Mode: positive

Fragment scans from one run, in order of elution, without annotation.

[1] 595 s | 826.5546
# mass  I(rel)
156.9529  8
309.2802  24
310.1109  9
483.3696  10
551.7097  9
651.7057  9
706.9144  12
770.2017  9
811.7468  12
823.0358  9
824.5004  11
824.5948  19
824.6365  10
826.5482  100

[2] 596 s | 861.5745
# mass  I(rel)
199.1327  4
201.1127  4
309.2822  14
311.3095  4
635.9077  5
725.4954  4
791.6118  4
821.8563  5
825.9178  4
826.5481  6
857.5845  5
859.0773  7
859.5923  15
861.5758  100

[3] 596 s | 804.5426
# mass  I(rel)
142.9807  6
236.9989  7
283.2419  9
283.2744  11
310.2275  7
546.3960  6
550.6754  7
801.0771  9
801.2151  7
801.6248  6
802.0709  24
802.5361  10
802.5883  9
804.5394  100

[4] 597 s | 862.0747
# mass  I(rel)
309.2776  13
310.2747  8
782.5332  6
783.0251  8
826.5504  5
839.5608  4
857.5881  5
858.0511  4
858.1057  7
859.1012  13
859.6032  11
860.1052  10
860.5707  8
862.0778  100

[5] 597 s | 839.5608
# mass  I(rel)
173.0886  6
227.1758  4
283.2656  7
295.8692  5
309.2778  30
361.1322  5
760.5168  7
835.5776  6
835.7699  5
836.5438  7
837.0886  23
837.3313  4
837.5838  16
839.5621  100

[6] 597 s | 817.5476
# mass  I(rel)
177.1571  8
191.0182  7
283.2685  10
309.2788  26
496.3506  6
725.5026  6
783.7196  7
798.2253  6
813.5471  12
813.6507  6
814.9982  7
815.0751  8
815.5712  32
817.5456  100

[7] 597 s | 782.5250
# mass  I(rel)
186.1315  8
310.2833  10
611.4222  6
623.8821  11
705.8181  6
722.6514  6
771.5497  8
778.5338  6
779.4434  6
779.5372  15
780.0595  21
780.3759  7
780.5470  17
782.5277  100

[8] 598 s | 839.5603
# mass  I(rel)
232.8412  2
255.2311  2
309.2753  9
757.4327  2
761.0179  3
795.5427  3
805.5435  3
835.5922  3
836.0883  3
836.5439  5
836.5880  3
837.0756  10
837.5837  18
839.5616  100

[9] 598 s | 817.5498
# mass  I(rel)
283.2653  7
309.2721  6
310.2868  7
311.2903  4
684.3476  4
782.5261  6
783.0259  5
813.5684  8
814.0281  8
815.0589  12
815.1866  4
815.4056  9
815.5529  12
817.5465  100

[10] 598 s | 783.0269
# mass  I(rel)
80.9460  4
309.2879  8
333.2047  5
337.3182  5
581.3056  6
676.9550  5
730.5770  5
748.0136  8
764.3246  6
765.7821  5
780.0364  13
780.5339  24
781.0560  5
783.0293  100

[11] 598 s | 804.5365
# mass  I(rel)
108.0838  7
185.1187  7
283.2549  16
309.2784  24
310.2779  13
313.0359  10
609.3796  7
635.3025  7
725.5123  8
755.2625  8
764.0007  8
802.5976  22
803.0323  12
804.5381  100

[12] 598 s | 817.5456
# mass  I(rel)
283.2626  3
309.2792  10
309.3086  4
310.2764  2
429.2765  3
454.9699  4
807.5570  3
813.5160  3
813.5626  3
813.6069  3
814.5067  3
815.0666  14
815.5715  14
817.5472  100

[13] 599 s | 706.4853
# mass  I(rel)
117.0917  5
186.1255  7
247.8277  6
267.1824  5
286.8609  6
305.8727  7
351.7358  4
525.3467  4
641.4294  4
703.4693  20
703.8517  5
703.9909  7
704.4739  7
706.4860  100

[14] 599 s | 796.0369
# mass  I(rel)
239.1185  5
309.2803  11
310.2862  5
415.9474  4
706.5106  5
760.5054  11
761.0262  6
793.0557  5
793.4607  5
793.5552  17
794.0549  14
794.2314  7
794.5186  10
796.0367  100

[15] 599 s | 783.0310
# mass  I(rel)
175.1411  6
179.1186  6
244.1679  6
283.2613  20
283.7170  5
309.2803  26
310.2562  5
587.3291  6
779.9928  6
780.5377  21
780.8413  6
781.0117  8
781.5287  12
783.0236  100

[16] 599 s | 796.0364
# mass  I(rel)
137.0991  2
309.2781  15
310.2780  6
354.3216  3
583.8871  3
613.4203  2
715.4634  3
740.1562  3
761.0172  3
783.2123  3
793.0497  11
793.5564  8
794.0402  4
796.0380  100

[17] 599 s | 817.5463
# mass  I(rel)
309.2784  20
310.2823  6
613.4279  3
648.3848  3
712.3384  4
782.5245  5
806.5721  6
808.0701  4
813.5176  6
814.0704  4
814.5437  6
815.0728  9
815.5677  16
817.5494  100

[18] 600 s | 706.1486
# mass  I(rel)
117.0897  8
175.1325  6
214.1103  6
215.1440  8
387.2357  8
389.2600  7
525.3540  23
563.3892  6
621.1469  6
670.4661  8
703.4976  11
703.9844  6
704.4827  27
706.1446  100

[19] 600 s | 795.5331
# mass  I(rel)
108.0845  2
133.0847  3
265.2498  3
283.2556  3
309.2791  9
310.2809  2
716.4966  3
760.5155  3
761.0176  4
785.5495  2
792.0417  3
793.0607  8
793.5641  7
795.5350  100

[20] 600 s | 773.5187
# mass  I(rel)
261.1851  3
309.2812  10
353.0346  3
487.2996  3
673.0010  4
690.4592  3
738.9996  4
769.5248  8
770.0262  12
770.0911  4
771.0401  15
771.5409  12
771.6339  4
773.5200  100

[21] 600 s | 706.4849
# mass  I(rel)
175.1326  4
215.1519  5
233.1732  6
244.1665  5
271.8439  4
302.2105  5
335.1511  5
421.9565  5
457.4044  6
703.4704  6
703.9885  11
704.1920  6
704.4881  12
706.4845  100

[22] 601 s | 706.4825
# mass  I(rel)
99.0788  4
117.0902  7
215.1458  4
247.8286  5
267.1690  3
271.1544  3
351.2226  3
409.2826  3
438.7991  4
563.3793  5
703.5036  3
704.3823  3
704.4957  9
706.4832  100

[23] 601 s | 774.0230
# mass  I(rel)
113.0678  4
265.2597  2
283.2669  7
309.2783  14
555.2584  2
738.5015  3
739.0015  3
739.4919  3
745.5015  2
748.4671  2
771.0435  7
771.5388  9
772.0457  4
774.0236  100

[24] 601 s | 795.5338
# mass  I(rel)
267.2593  2
283.2570  4
309.2806  8
310.2839  10
670.4561  2
685.4351  2
717.9938  2
751.5169  2
760.5137  3
785.0522  3
792.5720  3
793.0561  17
793.5638  9
795.5312  100

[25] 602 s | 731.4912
# mass  I(rel)
495.2625  13
551.3372  12
552.3406  9
607.3956  15
686.4414  93
687.4407  100
688.4489  21
689.4417  9
706.1338  11
706.4761  13
728.0051  12
728.4939  12
729.4961  86
731.4875  23

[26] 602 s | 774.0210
# mass  I(rel)
110.0727  5
113.0702  8
265.2520  4
283.2609  4
309.2754  21
310.2768  6
720.9366  4
738.4946  4
739.0019  5
763.0352  8
771.0426  14
771.5317  12
771.5865  5
774.0223  100

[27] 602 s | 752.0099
# mass  I(rel)
234.0795  4
309.2781  12
483.3440  5
630.8947  5
685.4268  10
740.5163  8
748.5228  4
749.0216  10
749.5231  9
749.8553  5
750.0385  8
750.1658  6
750.5087  4
752.0068  100

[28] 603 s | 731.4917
# mass  I(rel)
383.1387  6
439.2003  13
495.2637  7
551.3308  9
552.3256  6
686.4413  87
687.4393  100
688.4490  16
692.4195  5
706.4766  6
706.8221  6
729.0338  5
729.4940  43
731.5003  15

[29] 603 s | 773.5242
# mass  I(rel)
109.0754  6
113.0718  8
309.2795  13
310.2855  7
663.4470  8
739.0200  3
762.5355  4
763.0591  4
770.1341  4
770.2316  4
771.0508  12
771.5016  3
771.5481  10
773.5234  100

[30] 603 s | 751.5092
# mass  I(rel)
87.0560  26
309.2511  6
309.2783  7
414.2001  5
551.3129  5
663.4562  7
685.4362  10
686.4400  12
716.9893  5
725.7977  5
749.0333  10
749.5213  19
749.5778  9
751.5090  100

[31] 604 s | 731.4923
# mass  I(rel)
283.2628  5
309.2798  6
439.2060  8
495.2638  6
551.3300  6
607.3922  10
664.4592  4
685.4388  8
686.4391  83
687.4448  100
688.4439  26
729.3597  4
729.4937  72
731.4838  35

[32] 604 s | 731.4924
# mass  I(rel)
439.2001  7
495.2652  8
663.4611  19
664.4664  5
685.4266  5
686.4382  68
687.4415  100
688.4466  26
691.4162  7
692.9108  9
727.5151  5
728.0190  6
729.4911  93
731.4908  42

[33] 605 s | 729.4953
# mass  I(rel)
309.2812  3
685.4362  100
686.4382  53
687.4402  12
727.5143  5
729.4949  32

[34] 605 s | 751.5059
# mass  I(rel)
87.0436  3
309.2165  4
309.2794  18
310.2911  5
401.2679  3
685.3876  4
685.4286  5
741.0314  4
748.5437  3
749.0230  10
749.0569  6
749.5374  7
749.8307  10
751.5090  100

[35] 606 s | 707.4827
# mass  I(rel)
233.1753  3
247.8281  5
267.1751  4
292.2998  3
309.2787  6
355.1977  4
552.3304  4
661.4696  5
687.4826  4
704.5063  6
705.0070  8
705.1902  4
705.4955  4
707.4877  100

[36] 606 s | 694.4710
# mass  I(rel)
108.0860  10
166.1268  9
177.1162  11
283.2621  9
311.2928  21
312.2969  11
323.1554  11
337.1389  11
467.8287  10
681.1511  12
691.5076  11
691.9897  13
692.4998  22
694.4736  100

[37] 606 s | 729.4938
# mass  I(rel)
309.2797  7
685.4360  100
686.4393  58
687.4421  18
725.8330  6
726.1624  6
726.4885  3
727.0151  8
727.5198  10
729.4946  82

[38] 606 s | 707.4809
# mass  I(rel)
95.0874  3
117.0905  4
175.1253  3
247.8339  5
309.2808  6
351.2270  4
505.3334  3
659.3861  3
663.4518  4
687.4659  4
697.0008  5
704.9938  7
705.5037  10
707.4841  100

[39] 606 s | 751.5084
# mass  I(rel)
113.1390  2
123.0387  2
309.2805  12
311.2952  3
423.2711  4
433.7977  3
663.4713  3
672.4481  4
741.0255  2
748.4336  3
749.0269  8
749.5273  18
749.8458  4
751.5055  100

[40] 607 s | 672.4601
# mass  I(rel)
95.0612  6
123.0878  8
125.1375  7
133.0847  7
181.0844  8
283.2660  13
295.1123  6
309.2855  12
311.2950  9
435.2752  5
669.3298  8
669.3738  11
670.4720  12
672.4644  100

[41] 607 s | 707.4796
# mass  I(rel)
175.1246  2
247.8349  3
309.2784  8
447.2917  2
457.4062  2
583.8979  2
641.4413  3
703.9967  3
704.8130  2
705.0008  7
705.5127  8
705.8232  2
705.9102  2
707.4808  100

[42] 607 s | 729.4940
# mass  I(rel)
309.2790  15
310.2807  4
655.4421  3
685.4358  75
686.4326  50
687.4431  8
694.4791  6
725.4925  4
725.8289  6
726.1682  10
726.4938  5
727.0268  6
727.5120  6
729.4937  100

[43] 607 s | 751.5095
# mass  I(rel)
87.0497  3
309.2819  11
428.2222  3
552.3266  3
706.4883  3
716.4822  4
718.8773  3
741.0134  4
747.5734  3
748.5156  3
749.0372  6
749.5277  6
749.8434  3
751.5065  100

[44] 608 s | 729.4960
# mass  I(rel)
309.2793  5
310.2925  3
685.4378  44
686.4382  28
687.4429  4
691.0732  3
694.4792  4
725.4960  6
725.8260  12
726.1674  9
726.4963  5
727.0162  11
727.5179  6
729.4937  100

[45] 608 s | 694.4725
# mass  I(rel)
166.1326  13
196.1366  7
309.2478  8
309.2781  12
311.3137  10
312.2961  8
409.9273  7
447.2893  7
571.7209  7
663.4467  10
691.4670  8
692.4539  9
692.5183  15
694.4752  100

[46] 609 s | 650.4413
# mass  I(rel)
122.0702  11
123.0424  11
125.0900  16
284.1621  12
310.2790  11
478.4099  11
609.0404  12
644.6276  13
646.9594  11
647.4253  19
647.9580  12
648.4276  11
648.4855  21
650.4498  100

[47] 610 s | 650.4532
# mass  I(rel)
89.0522  8
95.0483  10
173.0816  9
227.0898  10
264.2685  12
346.2002  11
353.1711  8
394.2726  8
458.8480  11
531.3393  11
647.2623  9
647.3324  8
648.4954  16
650.4521  100

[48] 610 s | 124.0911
# mass  I(rel)
83.0588  2
84.0820  2
105.9482  2
115.9625  1
124.0872  100

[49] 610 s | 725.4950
# mass  I(rel)
186.1271  5
279.2403  5
305.8718  6
309.2801  12
310.2774  5
429.2311  5
439.2064  6
495.2648  5
525.3419  6
685.4350  49
686.4387  38
723.3936  9
723.8321  5
725.4943  100

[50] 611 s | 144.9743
# mass  I(rel)
121.9657  100
123.9646  4
131.9610  27

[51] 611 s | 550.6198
# mass  I(rel)
96.9235  14
191.1002  15
217.0972  11
243.1298  11
265.1432  18
291.0906  12
298.3503  100
346.9859  11
401.1251  12
458.4236  16
524.9047  12
534.4324  11
547.4673  16
548.6060  12

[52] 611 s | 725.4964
# mass  I(rel)
185.1186  8
244.1660  6
309.2792  7
441.3118  7
529.2620  6
685.4376  76
686.4403  17
706.3724  6
716.0297  7
718.5029  10
719.0006  6
721.7470  6
723.8420  7
725.4947  100

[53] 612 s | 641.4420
# mass  I(rel)
99.1159  11
147.1196  7
177.0903  8
197.0830  8
213.1105  8
233.0749  8
252.1306  7
253.1050  8
268.0906  10
283.2556  7
517.3210  8
637.7635  7
638.9684  8
641.4484  100

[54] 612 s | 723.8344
# mass  I(rel)
81.0317  12
219.1709  12
286.8587  15
305.8751  14
389.2539  18
495.3271  12
519.0320  15
663.4537  16
664.0026  17
685.4348  100
685.4985  14
686.4316  26
706.4899  13
721.3985  13

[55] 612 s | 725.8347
# mass  I(rel)
108.0859  7
197.1237  8
229.1578  8
247.1544  7
307.0627  7
309.2805  23
685.4360  55
686.4451  13
687.4264  10
718.4962  15
723.1675  7
723.4826  9
724.1868  11
725.8344  100

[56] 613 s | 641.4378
# mass  I(rel)
217.1035  12
283.2653  11
288.2914  7
309.2805  9
388.3975  8
555.0636  7
577.3230  8
600.4828  7
638.4523  9
638.6089  9
639.3295  7
639.4330  21
639.6088  10
641.4437  100

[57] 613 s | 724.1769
# mass  I(rel)
214.1456  16
309.2766  16
344.9089  14
685.4380  100
686.4295  35
690.6854  14
693.9904  11
717.8268  14
718.8228  11
720.5176  12
721.4902  13
721.9637  12
722.0097  17
724.1755  15

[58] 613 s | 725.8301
# mass  I(rel)
247.8310  9
291.2148  6
305.8735  5
429.2697  5
481.3612  5
685.3773  8
685.4295  31
686.4332  11
687.4282  5
723.1688  6
723.4947  8
723.8386  6
724.1874  7
725.8333  100

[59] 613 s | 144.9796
# mass  I(rel)
121.9658  100
123.9648  4
131.9605  21
144.9813  32

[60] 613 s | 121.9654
# mass  I(rel)
121.9655  100
122.0948  10

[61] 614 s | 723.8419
# mass  I(rel)
267.1951  12
309.2816  15
389.2538  12
419.9471  12
495.2675  13
563.3922  21
607.4048  18
661.5927  14
685.4373  100
685.9766  18
686.4357  23
720.7296  12
720.8094  18
721.4572  15

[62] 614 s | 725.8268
# mass  I(rel)
186.1245  9
244.1641  6
429.2809  4
496.3332  4
663.4587  6
685.4295  14
686.4379  8
718.5035  8
722.4544  5
722.5251  4
723.4911  6
723.8633  5
723.9944  7
725.8259  100

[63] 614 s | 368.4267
# mass  I(rel)
87.0439  4
123.1060  4
128.0571  3
155.1075  3
197.1314  4
199.1355  3
209.1373  4
227.0440  3
263.1622  3
280.7212  4
300.9708  3
309.1379  4
366.1618  3
368.4240  100

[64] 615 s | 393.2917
# mass  I(rel)
147.0018  42
165.0896  44
193.0712  42
247.0545  52
285.0454  48
305.9351  48
327.2808  70
335.1873  44
356.2100  66
376.1316  50
377.3163  70
391.2050  100
391.2364  68
391.2945  46

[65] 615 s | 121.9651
# mass  I(rel)
81.0727  4
94.0640  7
103.9432  4
108.9479  3
113.9622  5
121.9652  100

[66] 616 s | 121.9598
# mass  I(rel)
121.9666  100
122.0694  4
122.0936  11

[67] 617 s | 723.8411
# mass  I(rel)
186.1239  42
215.1405  46
247.8273  23
267.1764  36
305.8725  20
325.2171  27
389.2523  20
421.9538  19
611.9047  23
663.4462  23
685.4383  100
686.4415  25
718.8353  20
721.4894  24

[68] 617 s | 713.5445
# mass  I(rel)
195.8279  8
229.0687  9
273.1252  7
302.2071  11
367.6567  8
447.8218  8
457.4119  7
710.3420  9
710.9653  14
711.3590  8
711.4230  11
711.4833  17
711.5610  8
713.5381  100

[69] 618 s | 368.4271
# mass  I(rel)
124.0398  4
129.0559  5
162.0195  3
165.0565  3
168.0508  3
179.1024  3
194.0820  3
197.0733  3
200.9794  3
237.1135  8
249.2586  3
324.3303  3
366.1421  6
368.4261  100

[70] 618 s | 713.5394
# mass  I(rel)
87.0434  6
175.1319  8
234.1736  6
247.8321  6
270.0254  7
302.2211  10
305.8736  6
306.2050  7
351.2608  8
618.3452  6
700.5201  6
711.4257  11
711.4815  7
713.5373  100

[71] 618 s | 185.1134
# mass  I(rel)
115.9628  9
116.9725  4
117.9561  5
125.9745  4
132.9653  14
133.9722  10
135.9485  4
140.9948  9
143.9604  22
145.9575  7
150.9558  4
161.9676  10
163.9639  8
185.1136  100

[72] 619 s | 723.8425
# mass  I(rel)
87.0421  22
101.0947  21
117.0914  47
248.1549  33
302.2110  21
305.8743  25
342.2289  21
371.2799  44
448.3155  22
468.3095  27
685.4368  100
699.4725  27
718.5151  25
723.8412  23

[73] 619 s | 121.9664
# mass  I(rel)
121.0725  2
121.9655  100
122.0968  7

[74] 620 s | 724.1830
# mass  I(rel)
87.0406  22
117.0903  29
186.1207  42
228.8148  23
291.2018  26
311.8864  22
336.2240  24
344.9036  22
505.3369  38
641.4796  30
685.4396  100
686.4499  23
720.4670  28
721.5186  25

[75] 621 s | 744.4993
# mass  I(rel)
185.1145  51
201.0851  60
224.9880  81
238.9737  75
240.9926  51
254.9962  65
256.9828  76
258.0197  85
342.1088  54
359.2511  60
642.4576  54
725.5135  81
725.8375  100
742.5116  54

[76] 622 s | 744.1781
# mass  I(rel)
125.1344  10
153.0450  10
224.9817  10
247.0046  10
247.1764  13
256.9817  11
299.1880  11
325.0810  13
363.9200  13
569.4736  11
574.2118  10
725.5106  16
742.5355  17
744.1758  100

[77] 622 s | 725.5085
# mass  I(rel)
157.1192  37
247.8270  37
331.2227  32
409.2680  28
505.3365  69
506.3344  31
554.3616  35
554.8790  43
663.4569  27
685.4361  100
686.4331  46
687.4319  30
723.4835  69
723.8464  67

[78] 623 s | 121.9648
# mass  I(rel)
103.1209  4
121.9658  100

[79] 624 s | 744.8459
# mass  I(rel)
81.0289  13
185.1170  21
238.9624  10
238.9991  11
240.9854  11
241.9904  9
242.9973  11
243.1581  11
272.1788  19
343.3288  11
725.8651  16
742.8551  12
743.1870  10
744.8373  100

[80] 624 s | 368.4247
# mass  I(rel)
137.0499  4
161.0159  4
198.0860  6
237.0666  6
308.1943  6
310.1365  6
324.3388  7
326.3391  4
327.0042  4
335.1819  4
349.2925  4
366.1799  5
366.2444  4
368.4252  100

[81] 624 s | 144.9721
# mass  I(rel)
121.9654  100
123.9641  6
131.9608  32

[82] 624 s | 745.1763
# mass  I(rel)
224.9827  19
238.9688  32
239.0073  26
240.9841  39
254.9619  19
341.1129  32
445.7681  20
692.9744  18
725.8405  33
742.5328  26
742.8449  29
743.2041  37
743.5274  38
745.1719  100

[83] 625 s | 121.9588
# mass  I(rel)
94.0653  53
98.9503  100
107.0579  47
120.0823  91
120.1034  74

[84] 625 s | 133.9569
# mass  I(rel)
87.0997  7
105.9525  5
115.9597  6
121.9607  7
122.9684  12
123.9631  100
133.9590  31

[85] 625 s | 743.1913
# mass  I(rel)
238.9691  77
238.9977  62
239.0462  62
241.9844  73
255.0008  94
335.1803  65
360.7513  63
366.0362  60
411.2004  71
447.3047  100
640.0704  65
705.7138  63
725.4680  63
743.1884  79

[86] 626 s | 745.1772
# mass  I(rel)
87.0538  18
99.0683  13
117.0890  15
157.1021  18
240.9863  27
247.8300  29
305.8750  14
493.3226  17
583.8854  14
615.9329  15
741.4757  18
742.5229  39
743.5321  15
745.1790  100

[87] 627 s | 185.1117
# mass  I(rel)
114.9590  73
115.9645  24
116.9498  24
117.9578  21
117.9786  80
132.9662  100
139.0881  24
139.9888  32
143.9549  85
148.9613  74
158.9596  21
161.9690  41
163.9789  57
172.9907  23

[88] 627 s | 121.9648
# mass  I(rel)
98.9470  4
103.9544  7
121.9657  100

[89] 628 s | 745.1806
# mass  I(rel)
117.0900  9
224.9902  13
239.0127  9
240.9822  24
270.9904  15
496.3278  15
729.2637  8
741.4277  9
741.4873  11
742.8353  12
743.0858  8
743.5135  22
743.6444  10
745.1789  100

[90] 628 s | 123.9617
# mass  I(rel)
82.0646  9
83.0597  30
90.9458  7
123.9647  100

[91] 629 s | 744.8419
# mass  I(rel)
99.0806  8
186.1242  6
228.8291  9
240.9836  9
247.8315  6
325.0828  8
409.1517  6
447.2917  7
661.4608  7
670.4277  6
675.5034  7
741.4931  8
743.2092  7
744.8478  100

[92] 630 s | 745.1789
# mass  I(rel)
233.1719  4
238.9703  4
241.0037  4
248.1653  3
254.9974  7
273.1884  4
496.3021  4
679.4532  4
737.5162  5
742.2287  3
743.0090  4
743.1995  4
743.5263  7
745.1771  100

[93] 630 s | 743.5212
# mass  I(rel)
123.0510  67
238.9700  69
238.9995  74
306.2014  83
325.0827  81
341.1119  100
408.2459  83
438.2846  86
594.3676  81
677.4765  95
680.5081  81
740.4931  79
741.3994  74
743.5280  98
